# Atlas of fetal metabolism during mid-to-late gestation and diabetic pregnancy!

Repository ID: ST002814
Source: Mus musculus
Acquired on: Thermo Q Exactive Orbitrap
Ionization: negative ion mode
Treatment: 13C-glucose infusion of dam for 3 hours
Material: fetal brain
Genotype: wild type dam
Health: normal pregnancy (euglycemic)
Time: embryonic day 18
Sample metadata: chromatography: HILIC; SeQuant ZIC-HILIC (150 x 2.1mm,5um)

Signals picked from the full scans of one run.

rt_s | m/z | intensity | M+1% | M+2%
395 | 190.0489 | 2.8e4 | - | -
395 | 248.9762 | 2.7e4 | - | -
395 | 174.9758 | 2.5e4 | - | -
395 | 188.0653 | 2.3e4 | - | -
398 | 201.7997 | 1.6e5 | - | -
398 | 255.8200 | 1.4e5 | - | -
398 | 257.8170 | 1.3e5 | - | -
398 | 116.9264 | 8.2e4 | - | -
398 | 179.8397 | 7.1e4 | - | -
398 | 193.8133 | 6.6e4 | - | -
398 | 304.0133 | 6.1e4 | - | -
398 | 572.0751 | 4.6e4 | - | -
398 | 96.9783 | 3.3e4 | - | -
398 | 74.9601 | 2.5e4 | - | -
398 | 327.0840 | 2.4e4 | - | -
398 | 358.1229 | 2.0e4 | - | -
401 | 348.0842 | 1.1e5 | - | -
401 | 227.0292 | 6.1e4 | - | -
401 | 280.1015 | 4.6e4 | - | -
401 | 288.9067 | 4.6e4 | - | -
401 | 325.0921 | 3.2e4 | - | -
401 | 403.5519 | 2.9e4 | - | -
401 | 208.9927 | 2.8e4 | - | -
401 | 369.0817 | 2.6e4 | - | -
401 | 246.9594 | 2.1e4 | - | -
401 | 180.9888 | 1.9e4 | - | -
404 | 185.0102 | 1.6e5 | - | -
404 | 225.0633 | 1.3e5 | - | -
404 | 326.0621 | 1.3e5 | - | -
404 | 244.0208 | 1.3e5 | - | -
404 | 344.0724 | 1.2e5 | - | -
404 | 178.0043 | 1.2e5 | - | -
404 | 286.9097 | 1.1e5 | - | -
404 | 366.0542 | 9.4e4 | - | -
404 | 220.0561 | 9.0e4 | - | -
404 | 305.0423 | 8.8e4 | - | -
404 | 262.9937 | 8.6e4 | - | -
404 | 260.9959 | 7.9e4 | - | -
404 | 209.9318 | 6.7e4 | - | -
404 | 182.9707 | 6.7e4 | - | -
